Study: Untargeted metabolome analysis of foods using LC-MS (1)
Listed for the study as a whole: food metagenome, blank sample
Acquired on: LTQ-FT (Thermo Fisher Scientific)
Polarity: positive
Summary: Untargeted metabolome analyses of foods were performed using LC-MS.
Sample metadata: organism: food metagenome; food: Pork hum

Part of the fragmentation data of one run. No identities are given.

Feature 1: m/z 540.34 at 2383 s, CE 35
183.10 27
211.13 118
308.16 30
312.28 88
330.18 243
393.42 67
409.25 21
421.28 522
427.31 999
478.25 51
504.36 30
522.32 411

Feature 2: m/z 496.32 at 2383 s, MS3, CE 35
197.07 22
280.19 36
296.13 68
298.20 43
367.26 34
379.03 54
395.23 79
397.31 137
451.21 38
452.25 90
468.38 170
478.35 999

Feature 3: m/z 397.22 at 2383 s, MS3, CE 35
118.68 49
197.05 247
201.40 37
280.35 156
296.15 379
298.12 564
325.24 78
352.30 56
353.19 129
355.97 23
369.28 469
379.25 999

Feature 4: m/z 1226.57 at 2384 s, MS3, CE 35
409.46 133
574.27 230
619.88 317
748.32 335
766.61 108
800.32 210
838.78 48
851.72 166
879.60 149
897.57 843
947.62 105
967.88 54
984.45 999
1035.36 50
1062.50 426
1063.60 318
1080.71 621
1208.70 146

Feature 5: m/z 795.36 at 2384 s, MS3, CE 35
263.37 217
298.60 74
418.37 116
443.34 108
503.12 60
507.57 69
535.41 263
552.88 104
619.81 63
637.33 147
655.30 63
664.48 135
689.50 65
708.41 101
749.62 104
759.34 160
767.37 100
777.38 999

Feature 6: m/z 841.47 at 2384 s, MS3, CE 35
567.33 74
601.14 131
629.84 465
684.38 79
700.24 85
744.34 999
796.74 165
797.67 581
823.99 842

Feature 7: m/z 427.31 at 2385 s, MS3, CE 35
126.09 91
183.07 48
194.57 22
195.22 68
211.04 295
215.09 54
280.51 42
308.25 999
312.24 201
326.21 350
330.28 949
365.27 356
383.54 76
391.14 172
409.35 773

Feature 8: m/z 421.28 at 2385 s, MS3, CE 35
176.95 22
308.11 295
324.02 70
393.38 999

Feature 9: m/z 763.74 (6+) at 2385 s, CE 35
722.79 44
730.30 85
733.25 999
735.06 25
740.33 29
834.63 42
844.84 23
860.35 34
876.17 37
879.57 501
1934.12 66
1949.24 27
1962.95 28
1980.96 23
1982.03 28
1986.78 28
1992.19 32
1998.03 29

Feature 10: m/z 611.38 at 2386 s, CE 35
296.14 21
298.30 25
397.22 141
468.38 50
478.41 128
496.37 999

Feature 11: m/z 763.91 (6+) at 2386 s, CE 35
722.72 55
730.30 61
733.24 999
738.25 33
834.31 40
876.03 46
879.57 418
880.20 79
1971.13 50
1989.10 45

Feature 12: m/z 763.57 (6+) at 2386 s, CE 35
722.79 41
730.23 96
733.14 999
734.18 47
834.32 53
844.94 22
876.02 50
879.58 393
1942.84 63
1980.47 45
1998.13 23

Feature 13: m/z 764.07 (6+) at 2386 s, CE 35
722.73 48
730.30 121
733.25 999
734.42 27
738.27 29
788.54 23
834.55 45
876.07 24
879.46 295
880.10 126
1930.06 25
1934.68 31
1939.83 29
1967.91 46
1969.12 24
1985.17 30
1993.40 42
1998.27 51

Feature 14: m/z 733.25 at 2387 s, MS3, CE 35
455.31 91
499.53 195
548.98 111
557.93 61
606.01 127
640.07 117
660.19 97
668.45 81
672.89 241
673.92 76
677.76 140
679.25 294
685.47 78
692.76 90
693.79 134
705.39 64
722.70 999
723.71 92

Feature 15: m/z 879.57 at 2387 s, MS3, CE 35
491.00 270
500.37 221
591.32 261
605.68 731
722.65 966
723.56 222
740.73 597
781.97 299
830.52 268
834.57 999
843.39 241
844.69 803
845.41 275
860.24 234
861.63 654
864.84 568
865.68 372
868.62 512

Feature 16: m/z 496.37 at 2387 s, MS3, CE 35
280.15 25
296.23 85
298.25 30
300.16 27
367.38 26
379.26 45
395.32 132
397.27 141
424.41 25
451.33 48
452.30 81
468.39 183
478.43 999

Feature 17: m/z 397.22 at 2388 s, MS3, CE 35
169.21 35
197.20 139
201.04 118
234.17 40
236.13 67
280.16 347
296.12 499
298.32 316
310.25 37
325.40 154
352.36 420
353.41 136
369.17 603
379.15 999

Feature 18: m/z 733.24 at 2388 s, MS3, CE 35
549.19 108
563.80 99
582.97 77
605.48 163
606.23 79
648.79 167
662.22 115
664.23 209
668.26 136
668.86 175
672.86 162
677.26 100
679.02 343
680.05 92
692.30 202
692.93 180
705.88 116
722.82 999

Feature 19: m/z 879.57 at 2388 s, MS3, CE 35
549.34 256
605.46 245
679.00 190
696.50 202
722.93 739
733.40 271
788.31 228
801.32 182
815.58 231
825.04 603
826.36 439
830.61 362
834.45 999
841.54 209
844.79 998
845.67 437
846.73 180
868.94 361

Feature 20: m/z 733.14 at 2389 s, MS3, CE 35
499.60 255
548.83 240
549.82 146
557.53 189
563.55 312
605.43 182
648.95 206
659.81 173
666.01 175
668.71 265
673.04 508
677.61 149
679.17 365
696.46 226
697.24 263
713.07 264
722.43 932
723.11 999

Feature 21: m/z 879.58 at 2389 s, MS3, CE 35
420.97 174
641.58 191
661.90 183
679.49 542
704.62 220
722.67 731
723.51 207
765.02 168
796.07 477
827.21 769
828.69 292
834.26 176
835.91 122
844.45 999
845.38 909
847.58 265
855.39 280
869.31 278

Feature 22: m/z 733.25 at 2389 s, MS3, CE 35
499.49 111
500.34 101
548.92 214
549.53 199
605.42 98
606.29 100
629.20 113
630.63 114
648.49 239
649.29 175
661.62 116
673.27 256
679.21 291
692.62 171
697.12 100
713.14 152
722.72 999
723.76 211

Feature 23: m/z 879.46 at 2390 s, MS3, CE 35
467.31 137
499.49 650
534.03 206
557.64 171
722.71 664
758.27 166
818.01 824
833.65 396
834.64 361
841.76 522
844.54 407
845.37 866
846.78 181
850.23 483
858.89 201
861.85 211
864.72 150
869.17 999

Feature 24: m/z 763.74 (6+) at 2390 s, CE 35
722.58 35
730.19 104
733.21 999
734.04 50
788.81 26
834.33 40
876.06 37
879.62 460
880.35 22
1919.08 35
1927.10 24
1927.83 129
1960.84 58
1961.67 49
1973.20 24
1979.59 25

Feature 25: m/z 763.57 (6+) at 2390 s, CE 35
722.67 41
730.29 67
733.15 999
734.34 43
751.69 27
788.71 32
808.43 26
834.62 33
844.71 28
876.11 33
879.57 498
965.85 34
1906.83 27
1924.58 68
1966.02 27
1979.92 33
1981.59 41
1985.68 110

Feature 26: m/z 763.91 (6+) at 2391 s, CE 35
722.63 35
729.91 33
730.56 43
733.26 999
734.54 21
834.36 53
879.18 101
879.89 290
1951.40 28
1953.73 25
1956.15 43
1978.32 75
1979.08 43
1993.79 78
1995.96 191
1999.52 39

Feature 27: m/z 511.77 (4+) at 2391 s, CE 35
324.03 69
474.83 72
485.52 999
486.36 40
488.87 92
529.90 34
534.98 270
538.28 149
538.91 92
591.58 44
605.91 26
664.94 30
947.45 66
976.40 27
1980.81 38
1986.85 30
1989.25 201
1996.29 220

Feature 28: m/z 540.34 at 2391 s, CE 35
183.10 29
211.01 144
308.24 41
312.29 128
330.19 341
365.41 28
393.33 89
421.27 571
427.27 999
478.48 31
498.65 29
499.50 22
504.32 29
522.32 488

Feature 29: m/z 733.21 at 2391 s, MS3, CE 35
499.83 179
549.37 213
563.60 131
602.17 66
606.13 87
607.98 68
642.72 61
644.62 120
657.22 146
661.60 65
668.93 270
673.09 126
679.30 190
692.65 213
695.51 72
716.68 99
722.66 999
723.95 140

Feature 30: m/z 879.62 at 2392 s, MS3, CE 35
499.58 195
679.31 449
723.26 270
744.57 214
772.11 292
796.30 320
800.83 273
827.02 208
830.87 999
834.59 341
844.52 234
845.25 222
855.97 202
858.99 204
860.58 251
864.19 385
865.34 524
868.50 275
